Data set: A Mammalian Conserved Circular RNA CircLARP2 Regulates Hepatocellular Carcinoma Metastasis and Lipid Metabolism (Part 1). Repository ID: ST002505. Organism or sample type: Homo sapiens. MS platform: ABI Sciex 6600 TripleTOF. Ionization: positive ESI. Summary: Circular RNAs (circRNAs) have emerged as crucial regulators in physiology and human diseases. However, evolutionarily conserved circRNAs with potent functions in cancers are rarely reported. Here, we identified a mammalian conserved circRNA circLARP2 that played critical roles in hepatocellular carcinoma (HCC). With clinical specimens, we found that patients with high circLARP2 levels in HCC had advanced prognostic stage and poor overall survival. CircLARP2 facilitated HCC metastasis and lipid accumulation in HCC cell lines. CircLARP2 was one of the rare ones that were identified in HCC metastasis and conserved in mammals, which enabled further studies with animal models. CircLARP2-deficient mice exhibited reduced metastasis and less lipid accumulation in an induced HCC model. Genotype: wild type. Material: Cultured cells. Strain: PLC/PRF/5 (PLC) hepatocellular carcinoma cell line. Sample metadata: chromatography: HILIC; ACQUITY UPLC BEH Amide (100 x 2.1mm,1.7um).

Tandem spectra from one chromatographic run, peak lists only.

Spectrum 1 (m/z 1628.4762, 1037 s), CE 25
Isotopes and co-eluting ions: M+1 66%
# m/z, Relative intensity
95.0857, 8
109.1013, 7
239.2370, 6
523.4713, 60
524.4746, 31
549.4867, 100
550.4902, 52
551.5021, 30
552.5050, 15
575.5025, 16
576.5059, 9
577.5178, 48
578.5214, 28
603.5331, 7

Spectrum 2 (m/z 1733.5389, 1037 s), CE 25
# m/z, Relative intensity
81.0704, 8
95.0858, 9
265.2525, 10
549.4874, 12
550.4898, 10
575.5021, 100
576.5055, 93
577.5120, 35
578.5209, 10
601.5181, 28
602.5205, 28
603.5326, 58
604.5369, 50
605.5397, 16

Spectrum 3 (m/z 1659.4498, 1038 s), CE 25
# m/z, Relative intensity
549.4859, 6
550.4886, 4
571.4689, 11
572.4733, 6
575.5015, 3
577.5165, 3
597.4855, 5
599.5004, 5
827.7083, 64
828.7113, 63
853.7236, 97
854.7271, 100
879.7388, 11
880.7434, 11

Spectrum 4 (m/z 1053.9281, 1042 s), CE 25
# m/z, Relative intensity
86.0968, 4
124.9997, 2
184.0728, 100

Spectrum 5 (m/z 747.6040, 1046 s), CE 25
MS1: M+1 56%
# m/z, Relative intensity
161.1322, 1
184.0729, 21
185.0765, 3
369.3515, 2
379.2598, 39
385.2717, 1
606.5526, 2
747.6030, 100

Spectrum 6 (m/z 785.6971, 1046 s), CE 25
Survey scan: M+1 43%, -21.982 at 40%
# m/z, Relative intensity
85.1014, 1
184.0728, 9
365.1357, 1
421.1998, 2
477.2636, 1
481.4594, 1
509.4914, 1
535.5061, 1
785.6968, 100

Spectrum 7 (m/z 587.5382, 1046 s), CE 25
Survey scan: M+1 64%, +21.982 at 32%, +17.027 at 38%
# m/z, Relative intensity
81.0702, 46
83.0859, 72
85.1015, 25
93.0702, 11
95.0857, 52
97.1014, 74
107.0856, 10
109.1012, 35
111.1169, 37
121.1011, 20
123.1167, 18
135.1166, 18
149.1322, 10
587.5316, 100

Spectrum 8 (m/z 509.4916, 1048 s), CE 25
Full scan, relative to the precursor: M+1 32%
# m/z, Relative intensity
81.0702, 8
83.0858, 6
85.1015, 100
95.0858, 16
97.1016, 8
99.1171, 16
109.1013, 12
111.1168, 5
113.1324, 7
123.1168, 8
127.1480, 5
141.1634, 4
211.2057, 12
509.4977, 86

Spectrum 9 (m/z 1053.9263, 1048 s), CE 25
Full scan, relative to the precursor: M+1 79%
# m/z, Relative intensity
86.0968, 4
124.9997, 2
184.0728, 100

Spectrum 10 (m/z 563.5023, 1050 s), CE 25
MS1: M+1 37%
# m/z, Relative intensity
81.0703, 14
83.0859, 15
85.1015, 23
95.0858, 21
97.1014, 15
99.1169, 4
109.1013, 12
111.1170, 7
121.1010, 7
123.1167, 7
135.1168, 6
239.2366, 4
251.2369, 5
563.5004, 100

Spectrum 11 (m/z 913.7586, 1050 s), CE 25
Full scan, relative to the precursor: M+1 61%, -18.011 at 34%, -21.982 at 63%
# m/z, Relative intensity
83.0860, 1
85.1015, 1
264.2688, 1
351.2289, 1
563.5386, 1
585.5198, 1
631.5052, 1
913.7583, 100

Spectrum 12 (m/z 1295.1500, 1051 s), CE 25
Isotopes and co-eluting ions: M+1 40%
# m/z, Relative intensity
277.2141, 4
303.2287, 29
304.2322, 8
369.3517, 3
645.5563, 12
646.5596, 11
671.5728, 93
672.5759, 100
698.5905, 2

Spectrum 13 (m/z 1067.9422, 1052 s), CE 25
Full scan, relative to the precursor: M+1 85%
# m/z, Relative intensity
86.0968, 4
124.9998, 2
184.0729, 100

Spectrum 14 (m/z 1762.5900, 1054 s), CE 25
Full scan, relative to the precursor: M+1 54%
# m/z, Relative intensity
81.0703, 4
83.0859, 3
95.0858, 5
97.1014, 3
109.1013, 4
121.1011, 3
135.1167, 3
265.2520, 8
339.2891, 3
575.5021, 3
577.5176, 42
578.5215, 21
603.5331, 100
604.5367, 53

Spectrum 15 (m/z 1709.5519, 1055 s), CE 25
# m/z, Relative intensity
81.0703, 2
83.0859, 2
95.0858, 4
97.1014, 2
109.1013, 3
239.2364, 3
265.2520, 5
549.4867, 3
551.5020, 24
577.5172, 100
603.5333, 36
605.5497, 3

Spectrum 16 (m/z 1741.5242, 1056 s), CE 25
# m/z, Relative intensity
577.5175, 8
578.5215, 4
599.4998, 11
600.5026, 6
603.5323, 6
604.5372, 3
625.5151, 10
626.5182, 5
855.7391, 14
856.7426, 13
881.7546, 100
882.7575, 97
907.7700, 27
908.7734, 29

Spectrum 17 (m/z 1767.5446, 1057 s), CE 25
# m/z, Relative intensity
577.5172, 7
578.5203, 3
599.4999, 7
600.5033, 4
603.5327, 9
604.5358, 5
625.5153, 18
626.5186, 9
881.7548, 70
882.7576, 67
907.7700, 95
908.7734, 100
933.7859, 4
934.7878, 5

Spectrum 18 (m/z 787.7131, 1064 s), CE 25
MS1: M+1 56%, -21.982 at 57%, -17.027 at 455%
# m/z, Relative intensity
85.1015, 1
86.0969, 1
184.0729, 18
185.0764, 2
509.4921, 1
531.4742, 1
537.5245, 1
559.5063, 1
787.7126, 100

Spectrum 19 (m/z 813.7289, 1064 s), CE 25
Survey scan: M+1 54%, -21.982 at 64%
# m/z, Relative intensity
85.1016, 1
184.0729, 3
535.5076, 1
537.5226, 1
813.7281, 100

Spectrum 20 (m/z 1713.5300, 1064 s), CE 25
# m/z, Relative intensity
591.5327, 7
613.5186, 7
813.7279, 21
814.7302, 19
839.7445, 85
840.7476, 74
865.7607, 26
866.7650, 27
869.7548, 16
870.7586, 14
895.7701, 91
896.7742, 100
921.7858, 48
922.7898, 55

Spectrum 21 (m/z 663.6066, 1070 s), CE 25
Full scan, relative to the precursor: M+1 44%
# m/z, Relative intensity
81.0702, 5
95.0858, 7
97.1015, 4
109.1012, 5
265.2522, 5
381.3504, 5
399.3618, 5
439.2025, 20
495.2647, 100
496.2679, 6
551.3274, 68
552.3328, 4
607.3899, 40
663.6080, 57

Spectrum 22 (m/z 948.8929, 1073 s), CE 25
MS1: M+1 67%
# m/z, Relative intensity
81.0704, 4
83.0860, 4
85.1016, 3
88.0760, 2
88.1124, 100
95.0860, 4
97.1015, 4
109.1013, 2
111.1168, 2
121.1010, 2
649.5153, 4
663.5324, 5
677.5475, 3

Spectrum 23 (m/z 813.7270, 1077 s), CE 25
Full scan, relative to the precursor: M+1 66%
# m/z, Relative intensity
86.0968, 2
184.0730, 40
279.2675, 1
535.5081, 1
539.5292, 1
540.5294, 1
557.4918, 1
813.7285, 100

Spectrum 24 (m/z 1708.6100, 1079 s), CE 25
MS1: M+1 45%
# m/z, Relative intensity
81.0703, 7
83.0859, 20
85.1015, 16
95.0857, 10
97.1014, 26
111.1169, 16
563.5386, 99
564.5423, 51
577.5168, 23
578.5206, 13
589.5542, 100
590.5574, 54
603.5347, 12
604.5383, 7

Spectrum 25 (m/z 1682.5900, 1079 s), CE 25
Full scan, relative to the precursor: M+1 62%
# m/z, Relative intensity
81.0704, 5
83.0859, 11
85.1015, 16
95.0858, 5
97.1015, 12
111.1169, 7
537.5237, 21
538.5269, 11
563.5388, 100
564.5422, 50
577.5174, 20
578.5208, 10
589.5541, 43
590.5576, 25

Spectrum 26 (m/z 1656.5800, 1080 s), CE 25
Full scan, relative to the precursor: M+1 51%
# m/z, Relative intensity
83.0859, 6
85.1016, 22
95.0858, 4
97.1014, 7
99.1171, 5
537.5233, 50
538.5267, 24
551.5020, 5
563.5388, 100
564.5420, 51
577.5177, 19
578.5219, 10
589.5554, 11
590.5591, 7

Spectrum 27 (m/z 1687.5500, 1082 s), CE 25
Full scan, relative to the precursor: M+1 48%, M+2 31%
# m/z, Relative intensity
841.7603, 66
842.7637, 67
867.7757, 98
868.7789, 100
893.7926, 8
894.7972, 9

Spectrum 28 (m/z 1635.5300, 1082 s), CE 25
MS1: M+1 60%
# m/z, Relative intensity
537.5259, 2
815.7445, 55
816.7480, 53
841.7603, 97
842.7635, 100

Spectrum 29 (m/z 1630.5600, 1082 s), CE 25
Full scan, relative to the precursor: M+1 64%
# m/z, Relative intensity
83.0863, 5
85.1016, 25
97.1021, 4
99.1170, 6
113.1332, 4
537.5232, 100
538.5269, 52
551.5027, 12
552.5037, 7
563.5387, 67
564.5425, 35
565.5530, 6
577.5168, 14
578.5210, 7

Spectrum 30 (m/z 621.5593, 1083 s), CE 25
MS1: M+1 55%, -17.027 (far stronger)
# m/z, Relative intensity
81.0703, 11
83.0859, 6
85.1016, 6
95.0858, 15
97.1015, 7
109.1013, 12
121.1012, 7
123.1168, 6
135.1167, 10
149.1323, 8
161.1321, 10
175.1479, 7
367.3350, 8
621.5652, 100

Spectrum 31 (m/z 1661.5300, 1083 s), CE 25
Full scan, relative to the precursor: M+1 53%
# m/z, Relative intensity
815.7428, 12
816.7478, 10
841.7601, 93
842.7632, 100
867.7759, 33
868.7788, 34

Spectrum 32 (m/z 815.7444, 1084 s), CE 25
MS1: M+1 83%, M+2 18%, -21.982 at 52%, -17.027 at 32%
# m/z, Relative intensity
85.1016, 1
184.0730, 13
537.5230, 2
559.5053, 1
815.7444, 100

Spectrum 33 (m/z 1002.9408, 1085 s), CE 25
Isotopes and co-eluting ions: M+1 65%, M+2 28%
# m/z, Relative intensity
88.1124, 100

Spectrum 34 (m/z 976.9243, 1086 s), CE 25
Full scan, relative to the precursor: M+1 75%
# m/z, Relative intensity
81.0701, 2
88.1124, 100
97.1014, 3
649.5179, 2

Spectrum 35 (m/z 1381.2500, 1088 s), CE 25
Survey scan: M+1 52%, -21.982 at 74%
# m/z, Relative intensity
333.2757, 27
334.2792, 8
369.3506, 3
701.6193, 98
702.6226, 100
727.6344, 4
728.6374, 5

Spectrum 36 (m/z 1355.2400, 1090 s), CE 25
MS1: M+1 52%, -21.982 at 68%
# m/z, Relative intensity
307.2602, 3
333.2758, 29
334.2790, 8
369.3513, 3
675.6024, 7
676.6067, 8
701.6194, 92
702.6227, 100

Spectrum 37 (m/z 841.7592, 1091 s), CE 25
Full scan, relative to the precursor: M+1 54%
# m/z, Relative intensity
85.1015, 1
184.0729, 1
279.2676, 1
307.2982, 1
563.5417, 1
567.5627, 1
585.5176, 1
841.7592, 100

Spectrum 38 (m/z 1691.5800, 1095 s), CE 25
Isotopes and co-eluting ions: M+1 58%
# m/z, Relative intensity
843.7755, 56
844.7789, 55
869.7914, 98
870.7944, 100

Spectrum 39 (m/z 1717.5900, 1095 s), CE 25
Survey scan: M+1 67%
# m/z, Relative intensity
565.5566, 2
843.7764, 8
844.7784, 7
869.7913, 100
870.7942, 100
895.8066, 19
896.8102, 22

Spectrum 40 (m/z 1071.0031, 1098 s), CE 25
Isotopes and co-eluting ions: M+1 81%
# m/z, Relative intensity
102.1279, 100
940.8289, 3

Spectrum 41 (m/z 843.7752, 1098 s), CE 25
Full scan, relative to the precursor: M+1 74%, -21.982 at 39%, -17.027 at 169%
# m/z, Relative intensity
85.1015, 1
184.0729, 1
565.5513, 1
587.5375, 1
843.7747, 100

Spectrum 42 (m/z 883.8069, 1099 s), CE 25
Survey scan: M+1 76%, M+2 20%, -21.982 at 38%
# m/z, Relative intensity
85.1016, 1
883.8051, 100

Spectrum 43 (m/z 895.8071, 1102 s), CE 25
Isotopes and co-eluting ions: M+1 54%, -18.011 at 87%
# m/z, Relative intensity
307.2973, 1
895.8059, 100

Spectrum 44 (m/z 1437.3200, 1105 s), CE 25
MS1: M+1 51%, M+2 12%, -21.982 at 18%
# m/z, Relative intensity
361.3070, 28
362.3102, 8
369.3502, 3
729.6503, 97
730.6536, 100
755.6647, 6
756.6682, 7

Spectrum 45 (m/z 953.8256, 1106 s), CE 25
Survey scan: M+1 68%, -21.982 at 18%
# m/z, Relative intensity
95.0858, 1
305.2447, 2
585.4813, 1
649.6064, 1
671.5728, 19
675.6242, 1
697.6101, 1
953.8333, 100

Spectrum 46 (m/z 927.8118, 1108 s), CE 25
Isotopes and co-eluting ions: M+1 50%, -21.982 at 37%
# m/z, Relative intensity
85.1014, 1
161.1318, 1
305.2442, 3
645.5563, 14
671.5726, 6
927.8131, 100

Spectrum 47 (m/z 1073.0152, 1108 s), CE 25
# m/z, Relative intensity
102.1279, 100

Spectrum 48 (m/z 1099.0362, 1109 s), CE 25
# m/z, Relative intensity
102.1279, 100
968.8640, 2

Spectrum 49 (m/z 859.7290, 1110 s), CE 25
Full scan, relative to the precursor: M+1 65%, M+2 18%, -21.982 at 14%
# m/z, Relative intensity
147.1169, 1
161.1323, 1
369.3506, 1
491.3850, 33
859.7278, 100

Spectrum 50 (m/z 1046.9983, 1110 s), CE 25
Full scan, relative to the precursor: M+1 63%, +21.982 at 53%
# m/z, Relative intensity
81.0704, 2
85.1016, 2
95.0857, 3
102.1279, 100
761.6421, 3
763.6601, 4
764.6607, 3
789.6737, 5

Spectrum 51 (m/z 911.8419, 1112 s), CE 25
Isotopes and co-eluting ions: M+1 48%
# m/z, Relative intensity
85.1015, 1
543.4147, 1
655.6005, 1
911.8372, 100

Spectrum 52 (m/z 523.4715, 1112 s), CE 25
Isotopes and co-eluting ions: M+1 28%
# m/z, Relative intensity
81.0703, 13
83.0859, 9
85.1016, 16
95.0859, 22
97.1015, 8
99.1167, 2
109.1014, 15
111.1169, 5
123.1169, 9
137.1322, 4
184.0728, 2
211.2052, 10
239.2366, 7
523.4694, 100

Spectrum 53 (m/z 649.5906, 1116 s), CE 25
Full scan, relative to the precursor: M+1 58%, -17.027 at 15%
# m/z, Relative intensity
81.0702, 10
83.0859, 7
85.1015, 24
95.0857, 15
109.1012, 13
121.1011, 8
135.1167, 13
147.1166, 9
149.1320, 10
161.1322, 12
175.1477, 9
257.2257, 8
367.3352, 11
649.5876, 100

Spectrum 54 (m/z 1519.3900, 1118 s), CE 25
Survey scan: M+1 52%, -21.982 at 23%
# m/z, Relative intensity
369.3513, 3
389.3372, 9
390.3434, 3
415.3536, 23
416.3573, 9
757.6815, 35
758.6842, 33
783.6968, 94
784.7004, 100

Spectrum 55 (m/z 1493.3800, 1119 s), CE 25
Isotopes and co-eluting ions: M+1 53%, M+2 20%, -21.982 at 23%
# m/z, Relative intensity
369.3503, 3
389.3380, 28
390.3411, 9
757.6817, 94
758.6848, 100

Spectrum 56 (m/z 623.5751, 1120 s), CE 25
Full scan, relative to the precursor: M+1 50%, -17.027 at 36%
# m/z, Relative intensity
81.0703, 13
95.0858, 16
109.1014, 13
135.1166, 16
147.1165, 13
149.1321, 14
161.1321, 21
175.1478, 15
189.1635, 12
201.1635, 14
215.1790, 12
257.2233, 13
367.3351, 24
623.5712, 100

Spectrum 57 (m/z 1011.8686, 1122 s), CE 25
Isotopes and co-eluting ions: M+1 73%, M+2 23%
# m/z, Relative intensity
80.9483, 1
81.0702, 2
85.1011, 1
104.8461, 1
184.0737, 1
249.7489, 1
264.2698, 4
301.8020, 2
709.2386, 1
754.6777, 2
843.2280, 1
926.8553, 1
1011.8740, 100

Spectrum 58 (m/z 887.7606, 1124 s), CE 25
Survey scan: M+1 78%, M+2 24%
# m/z, Relative intensity
95.0853, 1
147.1158, 1
161.1320, 1
369.3521, 1
519.4164, 30
887.7593, 100

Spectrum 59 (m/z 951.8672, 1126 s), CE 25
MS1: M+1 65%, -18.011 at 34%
# m/z, Relative intensity
81.0701, 1
83.0859, 1
85.1015, 1
95.0855, 1
97.1013, 1
109.1014, 1
121.1014, 1
279.2672, 1
583.5039, 1
650.5999, 1
677.6667, 1
678.6554, 1
951.8693, 100

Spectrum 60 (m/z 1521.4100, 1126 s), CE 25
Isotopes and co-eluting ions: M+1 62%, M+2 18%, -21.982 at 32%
# m/z, Relative intensity
369.3532, 2
403.3542, 23
404.3566, 8
771.6976, 94
772.7010, 100
797.7126, 3
798.7189, 4

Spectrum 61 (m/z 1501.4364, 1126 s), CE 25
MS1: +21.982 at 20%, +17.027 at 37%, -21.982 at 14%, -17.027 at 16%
# m/z, Relative intensity
81.0705, 3
135.1169, 5
147.1169, 6
149.1323, 4
161.1329, 8
233.2270, 5
239.0945, 5
247.2415, 3
257.2271, 4
369.3509, 100
370.3541, 4
381.3472, 3
383.3674, 4
603.5287, 5

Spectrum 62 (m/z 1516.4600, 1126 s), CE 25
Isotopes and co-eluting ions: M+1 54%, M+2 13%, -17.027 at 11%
# m/z, Relative intensity
95.0856, 4
109.1014, 6
135.1166, 8
147.1164, 9
149.1321, 5
161.1323, 11
175.1473, 6
189.1636, 4
203.1792, 4
233.2261, 4
243.2110, 5
369.3508, 100
370.3542, 36
383.3669, 10

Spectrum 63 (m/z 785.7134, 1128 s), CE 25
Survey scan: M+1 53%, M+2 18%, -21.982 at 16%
# m/z, Relative intensity
147.1168, 1
161.1321, 1
184.0731, 5
369.3509, 2
417.3695, 15
785.7128, 100

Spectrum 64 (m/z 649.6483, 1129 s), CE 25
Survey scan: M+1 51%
# m/z, Relative intensity
81.0703, 17
85.1015, 100
95.0858, 20
97.1014, 10
99.1170, 16
109.1013, 18
113.1325, 11
135.1166, 15
147.1166, 11
149.1325, 13
161.1321, 16
175.1479, 12
367.3354, 11
649.6419, 83

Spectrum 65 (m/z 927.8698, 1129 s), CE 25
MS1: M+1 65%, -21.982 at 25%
# m/z, Relative intensity
85.1015, 1
537.5224, 1
559.5040, 1
649.6481, 1
927.8691, 100

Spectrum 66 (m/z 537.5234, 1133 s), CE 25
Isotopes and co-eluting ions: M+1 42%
# m/z, Relative intensity
81.0701, 10
83.0858, 11
85.1015, 100
95.0859, 12
97.1013, 9
99.1171, 16
109.1013, 11
113.1325, 8
123.1169, 7
137.1324, 4
239.2372, 7
299.0619, 6
300.0616, 6
537.5295, 80

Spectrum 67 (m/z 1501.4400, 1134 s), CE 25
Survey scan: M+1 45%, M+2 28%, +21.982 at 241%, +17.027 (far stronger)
# m/z, Relative intensity
81.0703, 7
95.0856, 8
109.1011, 6
135.1166, 13
147.1166, 14
149.1317, 7
161.1322, 16
175.1477, 7
215.1784, 5
233.2260, 5
243.2100, 6
287.2726, 5
369.3506, 100
370.3546, 37

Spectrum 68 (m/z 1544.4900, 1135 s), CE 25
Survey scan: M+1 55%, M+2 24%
# m/z, Relative intensity
109.1012, 3
135.1166, 7
147.1165, 8
149.1321, 3
161.1322, 10
175.1477, 5
189.1628, 3
203.1792, 3
215.1791, 3
233.2255, 4
243.2104, 5
259.2399, 3
369.3508, 100
370.3542, 33

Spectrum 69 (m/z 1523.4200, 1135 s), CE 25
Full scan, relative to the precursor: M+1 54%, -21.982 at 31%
# m/z, Relative intensity
369.3505, 3
391.3534, 4
417.3694, 26
418.3728, 9
759.6970, 13
760.7002, 12
785.7126, 95
786.7158, 100

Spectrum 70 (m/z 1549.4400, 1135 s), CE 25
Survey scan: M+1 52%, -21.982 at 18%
# m/z, Relative intensity
81.0703, 3
95.0859, 4
147.1166, 2
369.3510, 3
417.3690, 26
418.3740, 8
785.7137, 93
786.7166, 100
811.7236, 5
812.7269, 5

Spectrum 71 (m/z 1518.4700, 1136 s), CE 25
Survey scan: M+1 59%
# m/z, Relative intensity
95.0858, 3
109.1012, 3
135.1167, 8
147.1166, 9
149.1325, 4
161.1323, 10
175.1476, 4
189.1638, 3
203.1795, 3
215.1790, 3
233.2261, 3
243.2104, 5
369.3508, 100
370.3542, 34

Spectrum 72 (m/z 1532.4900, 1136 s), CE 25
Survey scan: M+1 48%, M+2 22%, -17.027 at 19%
# m/z, Relative intensity
109.1014, 8
135.1166, 11
147.1168, 10
149.1323, 9
161.1323, 12
175.1481, 12
189.1635, 9
287.2730, 13
301.2884, 37
302.2916, 9
369.3508, 98
370.3540, 31
383.3664, 100
384.3696, 34

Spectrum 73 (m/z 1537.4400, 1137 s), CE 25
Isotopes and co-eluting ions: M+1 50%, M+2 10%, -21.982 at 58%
# m/z, Relative intensity
391.3548, 3
417.3692, 3
431.3831, 5
759.6988, 13
760.7020, 12
785.7110, 5
786.7227, 5
799.7284, 95
800.7316, 100

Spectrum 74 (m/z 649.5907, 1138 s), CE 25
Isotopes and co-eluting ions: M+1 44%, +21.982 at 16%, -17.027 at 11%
# m/z, Relative intensity
81.0703, 11
85.1016, 10
95.0858, 14
109.1013, 13
121.1012, 8
135.1165, 13
147.1165, 9
149.1323, 11
161.1322, 13
175.1478, 10
201.1633, 8
215.1792, 7
367.3353, 13
649.5868, 100

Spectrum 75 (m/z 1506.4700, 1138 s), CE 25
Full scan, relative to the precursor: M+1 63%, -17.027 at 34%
# m/z, Relative intensity
135.1166, 8
147.1163, 9
149.1323, 6
161.1321, 9
175.1479, 7
213.9885, 6
233.2266, 6
243.2097, 5
287.2729, 6
301.2884, 6
369.3508, 100
370.3540, 37
383.3663, 16
384.3707, 7

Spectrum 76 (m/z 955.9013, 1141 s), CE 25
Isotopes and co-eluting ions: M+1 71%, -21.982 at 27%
# m/z, Relative intensity
85.1016, 1
537.5256, 1
565.5515, 1
677.6841, 1
955.9002, 100

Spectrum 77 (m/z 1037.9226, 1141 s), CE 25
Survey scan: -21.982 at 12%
# m/z, Relative intensity
305.2446, 1
389.3385, 2
643.5402, 1
645.5594, 1
671.5726, 15
699.6036, 1
755.6664, 5
1037.9218, 100

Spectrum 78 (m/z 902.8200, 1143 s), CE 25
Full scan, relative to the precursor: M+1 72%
# m/z, Relative intensity
81.0703, 5
83.0860, 4
95.0858, 6
97.1014, 4
109.1013, 4
111.1168, 2
121.1012, 4
135.1167, 4
247.2411, 2
265.2519, 9
339.2894, 3
575.5036, 3
603.5334, 100

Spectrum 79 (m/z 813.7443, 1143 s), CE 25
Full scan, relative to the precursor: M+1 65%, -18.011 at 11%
# m/z, Relative intensity
86.0969, 1
95.0859, 1
109.1011, 1
135.1167, 1
147.1166, 1
161.1322, 1
175.1477, 1
184.0730, 22
369.3511, 2
445.4010, 25
813.7446, 100

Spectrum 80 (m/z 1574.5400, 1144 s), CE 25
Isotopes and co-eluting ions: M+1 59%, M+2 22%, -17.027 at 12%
# m/z, Relative intensity
95.0858, 4
109.1013, 4
135.1165, 7
147.1164, 10
149.1323, 4
161.1321, 10
175.1476, 5
189.1634, 4
203.1791, 4
233.2260, 3
243.2111, 6
259.2410, 3
369.3508, 100
370.3541, 32

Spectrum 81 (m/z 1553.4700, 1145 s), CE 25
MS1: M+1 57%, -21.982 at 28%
# m/z, Relative intensity
369.3510, 4
419.3850, 26
420.3881, 9
787.7283, 100
788.7316, 100

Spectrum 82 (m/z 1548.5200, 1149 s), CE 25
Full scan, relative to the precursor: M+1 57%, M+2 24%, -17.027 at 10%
# m/z, Relative intensity
95.0859, 4
109.1012, 5
135.1166, 8
147.1165, 11
149.1322, 5
161.1322, 10
175.1476, 6
189.1640, 4
203.1789, 4
215.1793, 4
243.2103, 5
259.2420, 4
369.3508, 100
370.3541, 34

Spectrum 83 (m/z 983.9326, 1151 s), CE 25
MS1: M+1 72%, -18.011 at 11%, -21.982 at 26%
# m/z, Relative intensity
85.1015, 1
95.0861, 1
184.0729, 1
565.5583, 1
587.5323, 1
592.8062, 1
983.9323, 100

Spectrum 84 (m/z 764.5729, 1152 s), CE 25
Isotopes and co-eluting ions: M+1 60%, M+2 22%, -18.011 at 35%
# m/z, Relative intensity
95.0858, 3
102.1279, 100
109.1010, 2
184.0728, 5
467.4090, 5
493.4240, 2
547.4677, 3
575.5011, 2

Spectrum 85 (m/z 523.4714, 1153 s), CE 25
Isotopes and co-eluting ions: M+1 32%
# m/z, Relative intensity
81.0703, 13
83.0859, 9
85.1015, 16
95.0858, 24
97.1014, 9
109.1013, 15
111.1170, 7
123.1166, 10
125.1316, 2
137.1325, 5
183.1737, 2
211.2054, 9
239.2363, 7
523.4683, 100

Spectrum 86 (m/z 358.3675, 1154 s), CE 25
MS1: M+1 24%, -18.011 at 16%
# m/z, Relative intensity
80.9482, 1
90.9770, 1
96.9218, 2
102.1279, 1
107.9665, 1
161.0185, 1
164.9205, 1
223.1692, 1
273.2243, 1
279.2311, 1
320.0557, 1
340.3580, 1
358.3672, 100

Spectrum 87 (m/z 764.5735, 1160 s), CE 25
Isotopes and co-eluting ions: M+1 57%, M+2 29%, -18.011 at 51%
# m/z, Relative intensity
81.0703, 4
95.0856, 4
102.1279, 100
121.1012, 3
135.1167, 2
149.1323, 3
161.1324, 3
163.1479, 2
184.0735, 6
201.1633, 2
465.3912, 2
467.4063, 5
547.4719, 2
575.4999, 4

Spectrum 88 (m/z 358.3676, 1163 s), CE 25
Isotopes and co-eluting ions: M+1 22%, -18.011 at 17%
# m/z, Relative intensity
80.9479, 1
88.1127, 1
89.0598, 1
90.9768, 1
95.0855, 1
96.9218, 2
106.0863, 1
161.0176, 1
175.0337, 1
301.8553, 1
340.3564, 1
358.3674, 100

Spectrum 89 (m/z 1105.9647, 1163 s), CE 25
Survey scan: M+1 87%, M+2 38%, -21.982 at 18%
# m/z, Relative intensity
737.6188, 33
738.6161, 1
1105.9630, 100

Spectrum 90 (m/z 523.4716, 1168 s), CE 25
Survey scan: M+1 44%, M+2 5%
# m/z, Relative intensity
81.0702, 12
83.0858, 8
85.1016, 13
95.0857, 20
97.1015, 7
109.1013, 14
111.1170, 5
123.1167, 9
137.1320, 4
151.1475, 2
183.1733, 2
211.2049, 10
239.2366, 5
523.4685, 100

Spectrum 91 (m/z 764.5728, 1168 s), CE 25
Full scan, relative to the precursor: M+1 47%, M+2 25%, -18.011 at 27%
# m/z, Relative intensity
95.0857, 2
102.1279, 100
184.0731, 6
467.4073, 6
547.4674, 3
575.5034, 4
